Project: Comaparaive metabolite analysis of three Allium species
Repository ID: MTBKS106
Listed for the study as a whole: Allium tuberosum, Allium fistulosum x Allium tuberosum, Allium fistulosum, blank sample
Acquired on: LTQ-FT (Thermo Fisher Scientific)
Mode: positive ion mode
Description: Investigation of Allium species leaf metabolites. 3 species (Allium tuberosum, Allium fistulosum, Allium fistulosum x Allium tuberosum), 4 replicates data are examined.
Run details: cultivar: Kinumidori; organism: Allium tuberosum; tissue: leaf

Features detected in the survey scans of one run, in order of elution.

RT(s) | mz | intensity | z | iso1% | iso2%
508 | 390.111 | 1.4e4 | - | - | -
509 | 810.433 | 2.5e4 | - | - | -
509 | 182.985 | 1.7e4 | - | - | -
509 | 207.159 | 1.4e4 | - | - | -
513 | 224.012 | 3.4e4 | - | - | -
516 | 195.088 | 2.5e4 | - | - | -
520 | 274.006 | 1.9e4 | - | - | -
523 | 610.294 | 1.6e4 | - | - | -
523 | 250.991 | 1.5e4 | - | - | -
525 | 317.996 | 1.5e4 | - | - | -
527 | 266.232 | 3.4e4 | - | - | -
527 | 469.353 | 1.8e4 | - | - | -
529 | 182.985 | 1.7e4 | - | - | -
530 | 540.946 | 2.1e4 | - | - | -
532 | 582.207 | 1.5e4 | - | - | -
534 | 1495.675 | 1.3e4 | - | - | -
536 | 811.376 | 1.3e4 | - | - | -
537 | 224.012 | 2.8e4 | - | - | -
539 | 812.418 | 1.4e4 | - | - | -
541 | 274.006 | 2.5e4 | - | - | -
543 | 609.259 | 2.5e4 | - | - | -
543 | 195.089 | 1.5e4 | - | - | -
544 | 554.175 | 2.2e4 | - | - | -
544 | 268.061 | 1.4e4 | - | - | -
546 | 250.991 | 1.5e4 | - | - | -
546 | 182.985 | 1.5e4 | - | - | -
548 | 266.233 | 3.1e4 | - | - | -
550 | 818.913 | 1.4e4 | - | - | -
550 | 539.146 | 1.3e4 | - | - | -
550 | 198.185 | 1.2e4 | - | - | -
552 | 609.289 | 4.3e4 | - | - | -
554 | 195.088 | 2.6e4 | - | - | -
555 | 266.232 | 3.0e4 | - | - | -
557 | 224.012 | 1.9e4 | - | - | -
559 | 249.207 | 3.8e4 | - | - | -
561 | 210.061 | 6.6e4 | - | - | -
561 | 379.001 | 1.4e4 | - | - | -
562 | 249.206 | 6.0e4 | - | - | -
564 | 683.919 | 2.4e4 | - | - | -
564 | 536.958 | 1.4e4 | - | - | -
566 | 647.027 | 2.0e4 | - | - | -
566 | 315.093 | 1.8e4 | - | - | -
566 | 198.185 | 1.6e4 | - | - | -
566 | 324.207 | 1.6e4 | - | - | -
566 | 308.021 | 1.5e4 | - | - | -
567 | 822.027 | 3.3e4 | - | - | -
567 | 629.013 | 2.4e4 | - | - | -
567 | 438.967 | 1.4e4 | - | - | -
567 | 839.054 | 1.4e4 | - | - | -
567 | 207.159 | 1.2e4 | - | - | -
569 | 230.990 | 3.8e4 | - | - | -
569 | 500.048 | 3.4e4 | - | - | -
569 | 700.564 | 2.7e4 | 2 | 56 | -
569 | 786.142 | 2.6e4 | - | - | -
569 | 1014.055 | 2.5e4 | - | - | -
569 | 874.939 | 1.9e4 | - | - | -
569 | 435.977 | 1.7e4 | - | - | -
569 | 604.038 | 1.4e4 | - | - | -
571 | 402.088 | 6.9e4 | 1 | 12 | -
571 | 875.947 | 6.4e4 | 1 | 23 | -
571 | 604.048 | 6.4e4 | 2 | 44 | -
571 | 409.019 | 5.1e4 | - | - | -
571 | 1067.974 | 3.4e4 | 1 | 38 | -
571 | 796.075 | 3.0e4 | 2 | 60 | -
571 | 234.061 | 2.9e4 | - | - | -
571 | 385.061 | 2.6e4 | - | - | -
571 | 404.035 | 2.4e4 | - | - | -
571 | 801.308 | 2.0e4 | - | - | -
571 | 596.062 | 2.0e4 | - | - | -
571 | 193.034 | 1.9e4 | - | - | -
571 | 726.517 | 1.4e4 | 2 | 75 | -
571 | 480.007 | 1.4e4 | - | - | -
571 | 892.090 | 1.3e4 | - | - | -
571 | 376.032 | 1.3e4 | - | - | -
571 | 625.276 | 1.2e4 | - | - | -
572 | 1206.083 | 5.6e4 | 1 | 49 | -
572 | 249.206 | 5.5e4 | - | - | -
572 | 437.978 | 3.2e4 | - | - | -
572 | 601.047 | 3.1e4 | - | - | -
572 | 195.088 | 3.0e4 | - | - | -
572 | 619.057 | 2.7e4 | - | - | -
572 | 1066.965 | 2.3e4 | - | - | -
572 | 508.035 | 2.2e4 | - | - | -
572 | 599.058 | 2.2e4 | - | - | -
574 | 700.062 | 5.9e4 | 1 | 25 | -
574 | 823.054 | 1.5e4 | - | - | -
576 | 437.984 | 2.6e4 | - | - | -
576 | 423.017 | 2.3e4 | - | - | -
576 | 629.989 | 1.8e4 | - | - | -
577 | 436.985 | 2.6e4 | - | - | -
577 | 440.984 | 2.0e4 | - | - | -
577 | 1002.944 | 2.0e4 | 2 | 74 | -
579 | 195.088 | 2.7e4 | - | - | -
579 | 178.053 | 1.2e4 | - | - | -
581 | 234.061 | 1.9e4 | - | - | -
581 | 521.034 | 1.8e4 | - | - | -
582 | 907.431 | 2.7e4 | - | - | -
582 | 1495.674 | 1.2e4 | - | - | -
586 | 195.088 | 3.1e4 | - | - | -
586 | 381.035 | 1.5e4 | - | - | -
587 | 330.010 | 1.4e4 | - | - | -
589 | 333.986 | 4.2e4 | - | - | -
589 | 389.112 | 2.3e4 | - | - | -
589 | 324.207 | 1.6e4 | - | - | -
589 | 1002.443 | 1.2e4 | - | - | -
592 | 294.264 | 3.3e4 | - | - | -
592 | 198.185 | 1.6e4 | - | - | -
592 | 337.975 | 1.2e4 | - | - | -
594 | 234.061 | 1.6e4 | - | - | -
597 | 333.986 | 3.9e4 | - | - | -
597 | 332.978 | 2.5e4 | - | - | -
597 | 224.186 | 1.2e4 | - | - | -
597 | 224.012 | 1.2e4 | - | - | -
600 | 810.375 | 1.5e4 | 2 | 83 | -
604 | 907.932 | 1.7e4 | - | - | -
604 | 287.222 | 1.3e4 | - | - | -
607 | 210.061 | 6.1e4 | - | - | -
608 | 222.061 | 8.4e4 | - | - | -
608 | 223.045 | 6.8e4 | - | - | -
608 | 643.008 | 5.9e4 | - | - | -
608 | 246.061 | 3.7e4 | - | - | -
608 | 492.007 | 2.9e4 | - | - | -
608 | 205.034 | 1.7e4 | - | - | -
610 | 508.189 | 1.6e4 | - | - | -
613 | 287.980 | 3.3e4 | - | - | -
613 | 195.088 | 2.9e4 | - | - | -
613 | 224.012 | 1.4e4 | - | - | -
615 | 294.264 | 3.0e4 | - | - | -
617 | 455.048 | 1.7e4 | - | - | -
620 | 376.042 | 1.9e4 | - | - | -
620 | 308.021 | 1.3e4 | - | - | -
620 | 207.159 | 1.3e4 | - | - | -
620 | 521.034 | 1.2e4 | - | - | -
622 | 437.984 | 1.9e4 | - | - | -
622 | 874.939 | 1.4e4 | - | - | -
622 | 1066.967 | 1.3e4 | - | - | -
623 | 402.088 | 6.1e4 | - | - | -
623 | 604.049 | 4.4e4 | 2 | 55 | -
623 | 700.062 | 3.8e4 | 2 | 51 | -
623 | 619.058 | 2.9e4 | - | - | -
623 | 796.075 | 2.8e4 | - | - | -
623 | 1067.974 | 2.7e4 | - | - | -
623 | 599.058 | 2.6e4 | - | - | -
623 | 601.047 | 2.4e4 | - | - | -
623 | 385.062 | 2.3e4 | - | - | -
623 | 631.019 | 2.1e4 | - | - | -
623 | 1014.055 | 2.1e4 | - | - | -
623 | 822.041 | 1.7e4 | - | - | -
625 | 409.019 | 5.0e4 | 1 | 20 | -
625 | 1206.083 | 4.9e4 | 1 | 53 | -
625 | 249.206 | 4.7e4 | - | - | -
625 | 875.947 | 3.8e4 | 1 | 45 | -
625 | 256.139 | 3.4e4 | - | - | -
625 | 234.061 | 3.3e4 | - | - | -
625 | 436.985 | 2.8e4 | - | - | -
625 | 786.142 | 2.7e4 | - | - | -
625 | 822.027 | 2.4e4 | - | - | -
625 | 508.035 | 2.2e4 | - | - | -
625 | 404.035 | 2.1e4 | - | - | -
625 | 423.017 | 1.8e4 | - | - | -
625 | 198.185 | 1.8e4 | - | - | -
625 | 193.034 | 1.8e4 | - | - | -
625 | 521.034 | 1.8e4 | - | - | -
625 | 629.013 | 1.7e4 | - | - | -
625 | 500.049 | 1.7e4 | - | - | -
625 | 540.947 | 1.6e4 | - | - | -
625 | 437.964 | 1.5e4 | - | - | -
625 | 596.063 | 1.4e4 | - | - | -
625 | 604.039 | 1.2e4 | - | - | -
627 | 906.429 | 4.5e4 | 2 | 108 | -
627 | 230.990 | 2.6e4 | - | - | -
627 | 438.971 | 2.3e4 | - | - | -
627 | 448.166 | 2.2e4 | - | - | -
627 | 647.125 | 1.5e4 | - | - | -
627 | 440.984 | 1.3e4 | - | - | -
627 | 629.989 | 1.3e4 | - | - | -
627 | 516.069 | 1.3e4 | - | - | -
628 | 380.032 | 8.5e4 | - | - | -
628 | 239.113 | 8.3e4 | - | - | -
628 | 256.139 | 5.3e4 | - | - | -
628 | 676.079 | 3.1e4 | - | - | -
628 | 477.218 | 2.5e4 | - | - | -
628 | 677.087 | 2.3e4 | - | - | -
628 | 801.308 | 1.9e4 | - | - | -
628 | 612.082 | 1.7e4 | - | - | -
628 | 1002.443 | 1.7e4 | - | - | -
628 | 538.149 | 1.4e4 | - | - | -
630 | 485.059 | 5.9e4 | - | - | -
630 | 484.051 | 2.6e4 | - | - | -
630 | 839.102 | 1.9e4 | - | - | -
630 | 378.039 | 1.9e4 | - | - | -
632 | 647.076 | 7.3e4 | 1 | 25 | -
632 | 646.067 | 3.1e4 | - | - | -
635 | 195.088 | 2.8e4 | - | - | -
637 | 455.048 | 3.8e4 | - | - | -
639 | 810.399 | 3.4e4 | - | - | -
640 | 198.185 | 1.6e4 | - | - | -
642 | 224.012 | 2.5e4 | - | - | -
644 | 235.181 | 8.6e4 | - | - | -
644 | 249.206 | 4.2e4 | 1 | 17 | -
644 | 454.040 | 2.1e4 | - | - | -
644 | 193.554 | 1.6e4 | - | - | -
651 | 609.260 | 2.3e4 | - | - | -
651 | 469.353 | 1.6e4 | - | - | -
655 | 540.946 | 2.1e4 | - | - | -
655 | 437.973 | 1.6e4 | - | - | -
659 | 182.985 | 1.4e4 | - | - | -
669 | 198.185 | 1.5e4 | - | - | -
671 | 195.088 | 2.7e4 | - | - | -
673 | 376.042 | 1.7e4 | - | - | -
676 | 274.006 | 2.7e4 | - | - | -
676 | 250.991 | 1.5e4 | - | - | -
676 | 324.207 | 1.3e4 | - | - | -
682 | 610.294 | 1.5e4 | - | - | -
684 | 193.554 | 3.6e4 | - | - | -
684 | 277.088 | 3.3e4 | - | - | -
684 | 224.012 | 2.5e4 | - | - | -
684 | 1118.720 | 2.5e4 | - | - | -
684 | 1146.753 | 2.2e4 | 1 | 60 | 42
684 | 309.026 | 1.4e4 | - | - | -
686 | 340.109 | 5.0e4 | - | - | -
686 | 470.108 | 4.1e4 | - | - | -
686 | 209.102 | 3.3e4 | - | - | -
686 | 455.048 | 2.8e4 | - | - | -
686 | 548.203 | 2.4e4 | - | - | -
686 | 662.135 | 2.2e4 | - | - | -
686 | 195.088 | 2.1e4 | - | - | -
686 | 286.150 | 2.1e4 | - | - | -
686 | 226.128 | 1.9e4 | - | - | -
686 | 663.143 | 1.7e4 | - | - | -
686 | 308.019 | 1.4e4 | - | - | -
686 | 314.181 | 1.3e4 | - | - | -
687 | 349.045 | 4.2e4 | - | - | -
687 | 350.053 | 3.1e4 | - | - | -
687 | 454.040 | 3.1e4 | - | - | -
687 | 810.433 | 2.4e4 | 1 | 55 | -
687 | 609.299 | 1.8e4 | - | - | -
687 | 538.148 | 1.3e4 | - | - | -
687 | 315.093 | 1.3e4 | - | - | -
689 | 612.208 | 1.4e4 | - | - | -
691 | 249.207 | 3.1e4 | - | - | -
691 | 540.946 | 2.2e4 | - | - | -
691 | 376.042 | 1.9e4 | - | - | -
691 | 1119.724 | 1.7e4 | - | - | -
693 | 182.985 | 1.5e4 | - | - | -
695 | 818.912 | 1.3e4 | - | - | -
701 | 554.175 | 1.8e4 | - | - | -
702 | 274.006 | 3.5e4 | - | - | -
702 | 208.064 | 3.4e4 | - | - | -
702 | 250.991 | 1.4e4 | - | - | -
702 | 270.155 | 1.4e4 | - | - | -
711 | 266.232 | 2.6e4 | - | - | -
711 | 268.061 | 1.9e4 | - | - | -
713 | 739.249 | 7.4e4 | - | - | -
713 | 756.276 | 3.8e4 | - | - | -
713 | 274.006 | 3.3e4 | - | - | -
715 | 391.284 | 2.6e4 | - | - | -
718 | 198.185 | 1.4e4 | - | - | -
720 | 253.128 | 8.4e4 | - | - | -
720 | 195.088 | 2.3e4 | - | - | -
720 | 232.980 | 1.2e4 | - | - | -
724 | 460.184 | 5.8e4 | - | - | -
724 | 270.155 | 5.0e4 | - | - | -
724 | 274.006 | 3.6e4 | - | - | -
724 | 353.053 | 1.9e4 | - | - | -
726 | 249.206 | 4.1e4 | - | - | -
726 | 208.065 | 2.2e4 | - | - | -
726 | 250.990 | 1.5e4 | - | - | -
727 | 266.232 | 2.4e4 | - | - | -
727 | 268.139 | 1.5e4 | - | - | -
729 | 142.097 | 1.3e4 | - | - | -
731 | 182.081 | 3.9e4 | - | - | -
731 | 268.061 | 2.0e4 | - | - | -
731 | 198.185 | 1.5e4 | - | - | -
731 | 224.186 | 1.3e4 | - | - | -
733 | 223.108 | 4.8e4 | - | - | -
734 | 173.128 | 3.7e4 | - | - | -
736 | 628.193 | 1.7e4 | - | - | -
738 | 540.946 | 2.3e4 | - | - | -
740 | 182.081 | 5.0e4 | - | - | -
742 | 780.311 | 2.9e4 | - | - | -
742 | 227.983 | 1.4e4 | - | - | -
742 | 818.409 | 1.4e4 | - | - | -
742 | 376.028 | 1.2e4 | - | - | -
743 | 224.011 | 5.1e4 | - | - | -
743 | 380.300 | 1.7e4 | - | - | -
745 | 830.291 | 5.2e4 | - | - | -
745 | 828.275 | 2.8e4 | - | - | -
745 | 610.210 | 2.0e4 | - | - | -
747 | 182.081 | 8.0e4 | - | - | -
747 | 612.207 | 1.7e4 | - | - | -
752 | 272.113 | 5.3e4 | - | - | -
754 | 666.244 | 6.6e4 | 1 | 22 | -
754 | 703.137 | 1.9e4 | - | - | -
756 | 224.012 | 5.7e4 | - | - | -
756 | 270.154 | 4.3e4 | - | - | -
758 | 253.128 | 8.3e4 | - | - | -
758 | 142.097 | 1.6e4 | - | - | -
758 | 470.357 | 1.3e4 | - | - | -
760 | 268.061 | 2.3e4 | - | - | -
760 | 664.228 | 2.1e4 | - | - | -
760 | 629.191 | 1.5e4 | - | - | -
760 | 818.411 | 1.4e4 | - | - | -
760 | 1146.750 | 1.2e4 | - | - | -
762 | 270.155 | 6.3e4 | - | - | -
762 | 609.290 | 3.6e4 | - | - | -
762 | 353.053 | 2.4e4 | - | - | -
762 | 298.186 | 1.8e4 | - | - | -
763 | 384.222 | 7.1e4 | - | - | -
763 | 284.099 | 4.4e4 | - | - | -
765 | 390.212 | 3.7e4 | - | - | -
765 | 647.202 | 2.1e4 | - | - | -
767 | 380.300 | 3.2e4 | - | - | -
769 | 173.129 | 4.6e4 | - | - | -
769 | 442.227 | 4.1e4 | - | - | -
769 | 132.102 | 3.5e4 | - | - | -
769 | 778.296 | 2.9e4 | - | - | -
772 | 1103.699 | 1.3e4 | - | - | -
774 | 253.128 | 6.2e4 | - | - | -
776 | 274.006 | 3.9e4 | - | - | -
778 | 371.144 | 4.9e4 | - | - | -
778 | 266.232 | 2.7e4 | - | - | -
778 | 353.053 | 2.2e4 | - | - | -
778 | 298.186 | 1.7e4 | - | - | -
780 | 629.192 | 1.4e4 | - | - | -
780 | 1495.672 | 1.3e4 | - | - | -
781 | 383.145 | 5.6e4 | - | - | -
781 | 224.012 | 4.3e4 | - | - | -
781 | 649.218 | 2.2e4 | - | - | -
781 | 761.234 | 1.7e4 | - | - | -
781 | 781.293 | 1.4e4 | - | - | -
784 | 371.145 | 7.9e4 | - | - | -
784 | 418.094 | 6.7e4 | - | - | -
784 | 268.061 | 2.4e4 | - | - | -
784 | 881.185 | 2.2e4 | - | - | -
784 | 780.247 | 1.8e4 | - | - | -
784 | 808.220 | 1.5e4 | - | - | -
784 | 252.217 | 1.3e4 | - | - | -
785 | 834.173 | 2.5e4 | - | - | -
785 | 198.185 | 1.4e4 | - | - | -
787 | 317.996 | 1.2e4 | - | - | -
791 | 418.134 | 5.1e4 | - | - | -
791 | 249.206 | 3.2e4 | - | - | -
791 | 282.155 | 1.9e4 | - | - | -
793 | 329.007 | 1.4e4 | - | - | -
795 | 406.116 | 3.2e4 | - | - | -
797 | 295.138 | 4.3e4 | - | - | -
797 | 294.264 | 2.9e4 | - | - | -
797 | 142.097 | 1.9e4 | - | - | -
799 | 312.165 | 3.5e4 | - | - | -
799 | 811.435 | 1.2e4 | - | - | -
801 | 681.585 | 1.2e4 | - | - | -
803 | 249.206 | 3.4e4 | - | - | -
803 | 268.061 | 2.5e4 | - | - | -
803 | 253.128 | 1.7e4 | - | - | -
805 | 224.012 | 3.6e4 | - | - | -
807 | 779.244 | 5.5e4 | - | - | -
807 | 796.270 | 5.4e4 | 1 | 27 | -
807 | 198.185 | 1.4e4 | - | - | -
809 | 761.234 | 1.6e4 | - | - | -
809 | 458.112 | 1.3e4 | - | - | -
811 | 274.006 | 5.6e4 | - | - | -
811 | 540.612 | 2.9e4 | - | - | -
813 | 195.088 | 2.2e4 | - | - | -
813 | 224.185 | 1.3e4 | - | - | -
816 | 300.108 | 3.0e4 | - | - | -
816 | 235.182 | 1.8e4 | - | - | -
818 | 265.128 | 6.9e4 | - | - | -
820 | 198.185 | 1.4e4 | - | - | -
822 | 310.186 | 8.5e4 | 1 | 24 | -
822 | 292.088 | 5.6e4 | - | - | -
822 | 365.053 | 4.3e4 | - | - | -
822 | 546.275 | 3.8e4 | - | - | -
822 | 364.045 | 2.7e4 | - | - | -
822 | 359.066 | 2.5e4 | - | - | -
822 | 201.054 | 2.2e4 | - | - | -
822 | 942.977 | 1.9e4 | - | - | -
822 | 303.084 | 1.3e4 | - | - | -
824 | 300.165 | 3.2e4 | - | - | -
824 | 328.196 | 2.8e4 | - | - | -
824 | 1146.750 | 2.4e4 | 1 | 54 | -
826 | 267.143 | 7.3e4 | - | - | -
826 | 432.222 | 3.1e4 | - | - | -
826 | 294.264 | 2.7e4 | - | - | -
827 | 224.012 | 3.7e4 | - | - | -
827 | 612.207 | 1.2e4 | - | - | -
829 | 810.432 | 2.3e4 | - | - | -
831 | 284.170 | 7.5e4 | - | - | -
833 | 298.186 | 1.6e4 | - | - | -
835 | 274.006 | 4.9e4 | - | - | -
835 | 469.353 | 4.8e4 | - | - | -
835 | 249.207 | 2.4e4 | - | - | -
835 | 227.983 | 1.3e4 | - | - | -
835 | 224.185 | 1.2e4 | - | - | -
837 | 386.144 | 2.0e4 | - | - | -
837 | 818.411 | 1.4e4 | - | - | -
839 | 811.376 | 1.5e4 | - | - | -
841 | 224.012 | 5.1e4 | - | - | -
841 | 274.007 | 3.8e4 | 1 | 21 | -
841 | 306.999 | 2.5e4 | - | - | -
